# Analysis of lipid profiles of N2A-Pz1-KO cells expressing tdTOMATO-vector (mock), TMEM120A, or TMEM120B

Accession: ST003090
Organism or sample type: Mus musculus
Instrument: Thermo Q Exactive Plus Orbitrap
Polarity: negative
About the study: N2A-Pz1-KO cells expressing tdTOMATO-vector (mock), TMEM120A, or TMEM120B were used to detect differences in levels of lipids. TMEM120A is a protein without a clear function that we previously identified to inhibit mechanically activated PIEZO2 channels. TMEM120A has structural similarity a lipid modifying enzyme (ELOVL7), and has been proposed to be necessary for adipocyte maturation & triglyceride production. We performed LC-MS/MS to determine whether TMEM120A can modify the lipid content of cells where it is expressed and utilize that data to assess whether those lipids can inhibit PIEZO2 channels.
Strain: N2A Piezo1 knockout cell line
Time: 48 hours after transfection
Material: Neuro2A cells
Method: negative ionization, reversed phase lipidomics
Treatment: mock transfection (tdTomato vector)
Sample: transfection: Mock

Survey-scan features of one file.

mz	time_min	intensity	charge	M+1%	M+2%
810.5648	14.18	9.6e4	-	-	-
807.5522	14.18	8.7e4	-	-	-
932.6979	14.18	7.1e4	-	-	-
866.6755	14.18	7.0e4	-	-	-
835.5676	14.18	5.1e4	-	-	-
897.6447	14.19	2.4e5	-	-	-
717.5641	14.19	1.3e5	-	-	-
419.3892	14.19	1.0e5	-	-	-
884.6415	14.19	1.0e5	-	-	-
876.6190	14.19	9.7e4	-	-	-
851.5646	14.19	6.8e4	-	-	-
204.9403	14.19	4.9e4	-	-	-
859.6467	14.20	2.2e5	-	-	-
685.5641	14.20	1.8e5	-	-	-
881.6498	14.20	9.9e4	-	-	-
935.6591	14.20	9.4e4	-	-	-
840.6612	14.20	8.4e4	-	-	-
822.2884	14.20	6.8e4	-	-	-
389.2891	14.20	6.0e4	-	-	-
875.6505	14.21	3.6e5	1	23	-
954.6458	14.21	3.2e5	1	55	-
705.6779	14.21	2.2e5	-	-	-
782.5712	14.21	2.1e5	-	-	-
1080.3152	14.21	2.1e5	-	-	-
481.4261	14.21	1.6e5	1	34	-
653.5471	14.21	1.5e5	1	49	-
831.6608	14.21	1.5e5	-	-	-
834.6246	14.21	1.3e5	-	-	-
910.6475	14.21	1.1e5	-	-	-
811.5683	14.21	6.4e4	-	-	-
821.5688	14.21	5.7e4	-	-	-
594.9630	14.21	5.6e4	-	-	-
602.4634	14.21	5.4e4	-	-	-
789.6146	14.21	5.3e4	-	-	-
716.5605	14.22	2.7e5	-	-	-
922.6571	14.22	1.6e5	-	-	-
875.6174	14.22	1.4e5	-	-	-
677.6832	14.22	7.0e4	-	-	-
934.6562	14.23	1.8e5	-	-	-
848.5980	14.23	1.2e5	-	-	-
876.5767	14.23	1.0e5	-	-	-
837.5521	14.23	8.2e4	-	-	-
315.2539	14.23	5.6e4	-	-	-
1030.7439	14.23	5.4e4	-	-	-
889.6372	14.24	2.1e5	1	29	-
868.6468	14.24	1.8e5	1	55	-
812.5458	14.24	6.6e4	-	-	-
844.6464	14.24	2.2e5	1	39	-
783.5752	14.24	1.2e5	-	-	-
1004.7286	14.24	5.4e4	-	-	-
646.4706	14.24	4.8e4	-	-	-
857.6785	14.25	2.8e5	1	51	-
699.5428	14.25	2.0e5	-	-	-
699.5219	14.25	1.7e5	-	-	-
706.6811	14.25	1.0e5	-	-	-
601.4601	14.25	1.0e5	-	-	-
923.6597	14.25	1.0e5	-	-	-
670.5150	14.25	9.8e4	-	-	-
783.5911	14.25	8.8e4	-	-	-
215.0924	14.25	5.3e4	-	-	-
638.5729	14.26	1.6e5	-	-	-
627.5116	14.26	1.5e5	-	-	-
555.4421	14.26	1.4e5	1	47	-
853.5804	14.26	8.6e4	-	-	-
628.4794	14.26	8.6e4	-	-	-
748.5699	14.26	5.6e4	-	-	-
802.5630	14.26	5.5e4	-	-	-
888.5741	14.26	5.2e4	-	-	-
465.4676	14.27	3.7e5	1	38	-
946.3376	14.27	3.2e5	1	38	-
669.5113	14.27	1.4e5	-	-	-
315.2288	14.27	6.4e4	-	-	-
774.5678	14.27	6.2e4	-	-	-
340.3301	14.27	5.5e4	-	-	-
901.6007	14.28	6.5e4	-	-	-
687.5217	14.28	5.8e4	-	-	-
766.5782	14.28	5.1e4	-	-	-
820.5876	14.29	2.3e5	1	65	-
810.6084	14.29	8.5e4	-	-	-
706.5677	14.29	8.5e4	-	-	-
609.9021	14.29	8.0e4	-	-	-
443.3912	14.29	5.6e4	-	-	-
600.5318	14.29	5.3e4	-	-	-
682.4293	14.29	5.3e4	2	96	-
888.6340	14.30	3.6e5	-	-	-
1118.2926	14.30	2.0e5	1	43	-
410.4083	14.30	4.8e4	-	-	-
894.6618	14.30	3.6e5	-	-	-
626.5479	14.30	3.0e5	1	40	-
759.5798	14.30	2.5e5	1	43	-
852.5773	14.30	1.2e5	-	-	-
639.5763	14.30	8.9e4	-	-	-
201.0768	14.30	4.8e4	-	-	-
809.6392	14.31	2.3e5	-	-	-
613.5053	14.31	7.7e4	-	-	-
681.5304	14.31	5.1e4	-	-	-
285.9997	14.31	5.1e4	-	-	-
227.1653	14.31	4.8e4	-	-	-
696.5323	14.31	4.8e4	-	-	-
886.6569	14.32	2.8e5	1	60	-
758.5732	14.32	2.0e5	-	-	-
742.5761	14.32	1.6e5	-	-	-
782.5874	14.32	1.3e5	-	-	-
527.3950	14.32	7.6e4	-	-	-
557.4785	14.32	6.9e4	-	-	-
928.6844	14.32	6.6e4	-	-	-
713.5374	14.32	6.5e4	-	-	-
361.2573	14.32	6.4e4	-	-	-
836.5821	14.32	6.4e4	-	-	-
327.1806	14.32	5.4e4	-	-	-
996.6534	14.32	5.3e4	-	-	-
537.4884	14.33	2.4e5	1	37	-
599.5286	14.33	1.6e5	-	-	-
735.5787	14.33	9.3e4	-	-	-
784.5848	14.33	8.0e4	-	-	-
253.1446	14.33	6.6e4	-	-	-
225.1496	14.33	6.3e4	-	-	-
743.5970	14.33	5.2e4	-	-	-
700.4825	14.33	5.2e4	-	-	-
804.5775	14.33	4.7e4	-	-	-
809.6049	14.34	2.8e5	-	-	-
836.6256	14.34	1.9e5	1	25	-
909.7018	14.34	1.1e5	1	50	-
810.5982	14.34	1.1e5	-	-	-
760.5166	14.34	6.0e4	-	-	-
675.5221	14.35	3.8e5	-	-	-
705.5648	14.35	2.6e5	-	-	-
843.6802	14.35	2.5e5	-	-	-
895.6651	14.35	2.3e5	1	31	-
675.6676	14.35	2.1e5	-	-	-
825.6052	14.35	1.2e5	-	-	-
743.5797	14.35	7.8e4	-	-	-
695.5480	14.35	7.6e4	-	-	-
492.8888	14.35	6.9e4	-	-	-
611.5734	14.35	6.5e4	-	-	-
325.3110	14.35	6.3e4	-	-	-
725.5370	14.36	1.6e5	-	-	-
695.5284	14.36	1.1e5	-	-	-
389.2893	14.36	6.5e4	-	-	-
601.5256	14.36	5.2e4	-	-	-
345.2817	14.37	1.4e5	-	-	-
651.9485	14.37	1.2e5	-	-	-
627.4763	14.37	8.4e4	-	-	-
785.5934	14.37	7.3e4	-	-	-
654.4950	14.37	5.7e4	-	-	-
888.6632	14.37	5.0e4	-	-	-
761.5968	14.37	4.9e4	-	-	-
835.6197	14.37	3.5e5	-	-	-
808.6023	14.37	3.0e5	-	-	-
874.7008	14.37	1.9e5	-	-	-
676.6708	14.37	1.2e5	-	-	-
677.4933	14.37	4.7e4	-	-	-
908.6984	14.38	2.3e5	-	-	-
690.5724	14.38	9.9e4	-	-	-
495.4417	14.38	7.3e4	-	-	-
239.0953	14.38	6.3e4	-	-	-
919.6288	14.38	5.1e4	-	-	-
812.5809	14.39	2.8e5	-	-	-
882.6611	14.39	1.3e5	1	63	-
717.5814	14.39	7.3e4	-	-	-
740.6416	14.39	7.0e4	-	-	-
958.6677	14.39	6.4e4	-	-	-
583.4942	14.39	6.1e4	-	-	-
906.6616	14.39	6.1e4	-	-	-
826.6091	14.39	6.1e4	-	-	-
509.4573	14.39	5.6e4	-	-	-
645.5582	14.40	8.4e4	-	-	-
821.6490	14.40	8.4e4	-	-	-
678.5413	14.41	3.2e5	-	-	-
850.6489	14.41	2.0e5	1	27	-
702.6052	14.41	5.6e4	-	-	-
976.6663	14.41	4.8e4	-	-	-
790.2792	14.41	4.7e4	-	-	-
797.6466	14.42	7.5e4	-	-	-
288.9977	14.42	7.1e4	-	-	-
622.5202	14.42	5.7e4	-	-	-
941.6703	14.42	5.4e4	-	-	-
477.0274	14.42	5.2e4	-	-	-
953.6983	14.43	2.2e5	1	60	-
656.5671	14.43	2.0e5	-	-	-
878.6352	14.43	1.0e5	-	-	-
533.9999	14.43	1.0e5	-	-	-
690.5541	14.43	6.9e4	-	-	-
852.6130	14.43	6.5e4	-	-	-
239.0957	14.43	6.0e4	-	-	-
232.9754	14.43	5.3e4	-	-	-
873.5763	14.43	4.9e4	-	-	-
227.0540	14.43	2.0e5	-	-	-
639.5207	14.43	1.5e5	1	59	-
813.5841	14.43	1.5e5	-	-	-
501.4137	14.43	9.6e4	-	-	-
500.4172	14.43	6.4e4	-	-	-
861.6723	14.43	6.0e4	-	-	-
723.5790	14.43	6.0e4	-	-	-
834.6180	14.43	5.8e4	-	-	-
628.5437	14.44	2.6e5	-	-	-
934.7130	14.44	2.2e5	-	-	-
820.6460	14.44	1.5e5	-	-	-
937.6751	14.44	1.3e5	-	-	-
847.6490	14.44	1.1e5	-	-	-
226.0577	14.44	1.0e5	-	-	-
940.6667	14.44	1.0e5	-	-	-
679.5439	14.44	8.5e4	-	-	-
925.6758	14.44	7.7e4	-	-	-
768.5931	14.44	6.7e4	-	-	-
715.6086	14.44	5.5e4	-	-	-
289.0317	14.44	5.3e4	-	-	-
930.6437	14.45	7.6e4	-	-	-
704.5120	14.45	7.4e4	-	-	-
517.4259	14.45	6.1e4	-	-	-
624.9197	14.45	5.9e4	-	-	-
801.6105	14.45	5.4e4	-	-	-
897.7094	14.45	4.8e4	-	-	-
956.6615	14.46	3.6e5	1	58	-
933.7088	14.46	1.3e5	-	-	-
630.5408	14.46	9.7e4	-	-	-
709.5636	14.46	6.0e4	-	-	-
747.5755	14.46	5.7e4	-	-	-
670.5308	14.47	1.3e5	-	-	-
657.5690	14.47	8.0e4	-	-	-
456.4106	14.47	5.8e4	-	-	-
836.5482	14.47	5.6e4	-	-	-
877.6324	14.48	2.2e5	-	-	-
1032.7598	14.48	1.3e5	1	63	-
629.5474	14.48	1.2e5	-	-	-
431.3369	14.48	8.8e4	-	-	-
463.4519	14.48	7.2e4	-	-	-
592.5669	14.48	5.4e4	-	-	-
749.5967	14.48	5.3e4	-	-	-
765.5295	14.48	5.2e4	-	-	-
901.6010	14.48	5.2e4	-	-	-
822.2882	14.48	5.0e4	-	-	-
457.4069	14.49	2.1e5	1	34	-
850.6143	14.49	1.7e5	1	82	-
663.5333	14.49	6.1e4	-	-	-
666.5395	14.49	6.1e4	-	-	-
629.5165	14.49	5.2e4	-	-	-
936.6718	14.49	2.2e5	-	-	-
477.3925	14.49	2.0e5	-	-	-
699.5791	14.49	8.1e4	-	-	-
754.6595	14.49	7.5e4	-	-	-
603.4758	14.50	2.4e5	-	-	-
758.5994	14.50	2.2e5	-	-	-
982.6768	14.50	1.7e5	1	54	-
962.6899	14.50	1.1e5	1	54	-
838.5984	14.50	8.6e4	-	-	-
313.0784	14.50	8.0e4	-	-	-
664.5880	14.50	5.3e4	-	-	-
503.4082	14.50	5.1e4	-	-	-
430.8708	14.51	1.9e5	-	-	-
884.6779	14.51	1.2e5	1	75	-
423.4118	14.51	1.0e5	-	-	-
908.6776	14.51	9.8e4	-	-	-
854.5936	14.51	6.9e4	-	-	-
690.6053	14.51	6.7e4	-	-	-
496.4369	14.51	6.6e4	-	-	-
455.4105	14.51	6.3e4	-	-	-
431.3661	14.51	6.3e4	-	-	-
920.6772	14.51	5.2e4	-	-	-
744.5910	14.52	2.4e5	1	48	-
654.5588	14.52	2.1e5	-	-	-
672.5304	14.52	1.7e5	-	-	-
823.6071	14.52	1.6e5	-	-	-
674.5032	14.52	1.5e5	-	-	-
903.6476	14.52	1.3e5	-	-	-
737.5947	14.52	1.2e5	1	47	-
856.6922	14.52	1.1e5	1	55	-
636.5936	14.52	1.0e5	-	-	-
1011.7667	14.52	7.1e4	-	-	-
926.6125	14.52	5.9e4	-	-	-
1129.5939	14.52	5.8e4	-	-	-
211.1340	14.52	5.7e4	-	-	-
461.0147	14.52	5.6e4	-	-	-
719.7297	14.52	5.4e4	-	-	-
861.5533	14.52	5.3e4	-	-	-
630.4954	14.53	2.5e5	1	19	-
689.5376	14.53	2.0e5	1	47	-
682.5851	14.53	1.6e5	-	-	-
903.6815	14.53	1.5e5	-	-	-
924.6725	14.53	1.0e5	-	-	-
583.5671	14.53	1.0e5	-	-	-
605.4724	14.53	8.2e4	-	-	-
699.5515	14.53	6.7e4	-	-	-
343.2852	14.53	5.7e4	-	-	-
1034.7665	14.53	5.4e4	-	-	-
776.5625	14.53	5.1e4	-	-	-
477.4676	14.54	2.5e5	-	-	-
604.4794	14.54	1.1e5	-	-	-
876.6290	14.54	8.4e4	-	-	-
644.5972	14.54	5.5e4	-	-	-
822.6032	14.55	3.5e5	-	-	-
696.5482	14.55	1.4e5	-	-	-
716.5562	14.55	1.4e5	-	-	-
874.0827	14.55	8.4e4	2	139	-
821.5685	14.55	7.4e4	-	-	-
708.5989	14.56	1.9e5	-	-	-
480.4866	14.56	1.8e5	-	-	-
700.5182	14.56	1.8e5	1	33	-
747.7240	14.56	1.6e5	1	73	-
665.5363	14.56	1.3e5	-	-	-
228.2049	14.56	5.3e4	-	-	-
241.1446	14.56	4.8e4	-	-	-
681.5803	14.56	4.1e5	-	-	-
926.6879	14.56	3.3e5	-	-	-
680.5767	14.56	2.2e5	-	-	-
714.5988	14.56	2.0e5	-	-	-
740.6202	14.56	9.4e4	-	-	-
724.6469	14.56	9.1e4	1	57	-
785.6096	14.56	7.5e4	-	-	-
656.5106	14.57	4.0e5	1	33	-
715.5530	14.57	3.4e5	-	-	-
727.5529	14.57	3.1e5	-	-	-
782.6096	14.57	2.8e5	1	51	-
631.4881	14.57	1.2e5	1	59	-
317.2504	14.57	1.2e5	-	-	-
889.6761	14.57	1.1e5	-	-	-
478.4709	14.57	1.0e5	-	-	-
447.4207	14.57	7.7e4	-	-	-
837.6723	14.57	7.6e4	-	-	-
477.0275	14.57	6.4e4	-	-	-
823.5839	14.57	5.4e4	-	-	-
707.5956	14.58	3.9e5	-	-	-
916.6653	14.58	1.5e5	-	-	-
885.7093	14.58	9.2e4	-	-	-
880.6097	14.58	8.5e4	-	-	-
770.6094	14.58	7.0e4	-	-	-
315.2540	14.58	5.6e4	-	-	-
1037.7816	14.58	5.5e4	-	-	-
315.2288	14.58	5.3e4	-	-	-
709.6019	14.58	4.9e4	-	-	-
927.6917	14.59	2.0e5	-	-	-
811.6217	14.59	9.4e4	-	-	-
298.1563	14.59	5.4e4	-	-	-
875.0860	14.59	5.1e4	-	-	-
962.7852	14.60	1.6e5	1	57	-
896.6780	14.60	1.1e5	-	-	-
950.6908	14.60	9.3e4	1	66	-
682.5616	14.60	9.2e4	-	-	-
767.6414	14.60	7.7e4	-	-	-
722.5634	14.60	7.2e4	-	-	-
732.5933	14.61	3.8e5	1	61	18
747.5593	14.61	1.9e5	1	55	-
654.5783	14.61	1.0e5	-	-	-
739.6106	14.61	1.0e5	-	-	-
917.6686	14.61	8.2e4	-	-	-
683.5863	14.61	7.4e4	-	-	-
788.9774	14.61	5.8e4	-	-	-
523.4520	14.61	4.9e4	-	-	-
709.5635	14.61	4.7e4	-	-	-
765.5700	14.62	1.9e5	-	-	-
863.6878	14.62	1.0e5	-	-	-
810.6177	14.62	9.2e4	-	-	-
768.6748	14.62	9.2e4	1	65	-
864.6565	14.62	7.7e4	-	-	-
723.5596	14.62	3.1e5	1	45	-
655.5074	14.62	3.0e5	-	-	-
848.6206	14.62	2.8e5	1	66	-
666.6040	14.62	2.8e5	1	53	-
682.5280	14.62	2.8e5	1	45	-
741.5684	14.62	2.2e5	1	49	-
942.6824	14.62	2.1e5	-	-	-
837.6386	14.62	1.5e5	1	37	-
766.6384	14.62	1.1e5	-	-	-
669.5787	14.62	9.6e4	-	-	-
658.5072	14.62	7.3e4	-	-	-
685.5428	14.62	6.7e4	-	-	-
750.5354	14.62	6.3e4	-	-	-
701.5947	14.62	5.2e4	-	-	-
594.9633	14.62	5.0e4	-	-	-
846.6626	14.63	3.1e5	1	57	-
955.7139	14.63	2.5e5	-	-	-
566.5518	14.63	2.4e5	-	-	-
888.6729	14.63	1.8e5	-	-	-
787.6115	14.63	1.7e5	1	51	-
763.6118	14.63	7.4e4	-	-	-
761.6183	14.63	7.4e4	-	-	-
654.6046	14.63	6.0e4	-	-	-
718.5856	14.63	5.3e4	-	-	-
1043.5990	14.64	1.6e5	-	-	-
863.6533	14.64	1.6e5	-	-	-
435.4208	14.64	1.3e5	-	-	-
915.6910	14.64	6.2e4	-	-	-
821.5683	14.64	5.4e4	-	-	-
201.1133	14.64	5.0e4	-	-	-
745.6126	14.64	4.9e4	-	-	-
651.6046	14.65	3.7e5	1	48	-
706.5278	14.65	2.3e5	1	46	-
717.7138	14.65	2.1e5	1	59	-
927.6102	14.65	1.4e5	1	37	-
695.5960	14.65	1.2e5	-	-	-
850.6685	14.65	1.0e5	-	-	-
932.7205	14.65	1.0e5	1	44	-
923.6960	14.65	9.4e4	-	-	-
726.5336	14.65	8.5e4	-	-	-
1046.5727	14.65	5.1e4	-	-	-
840.6140	14.66	1.6e5	1	59	-
1030.5786	14.66	1.5e5	1	60	-
641.5365	14.66	1.3e5	1	39	-
567.5559	14.66	9.7e4	-	-	-
657.5035	14.66	7.4e4	-	-	-
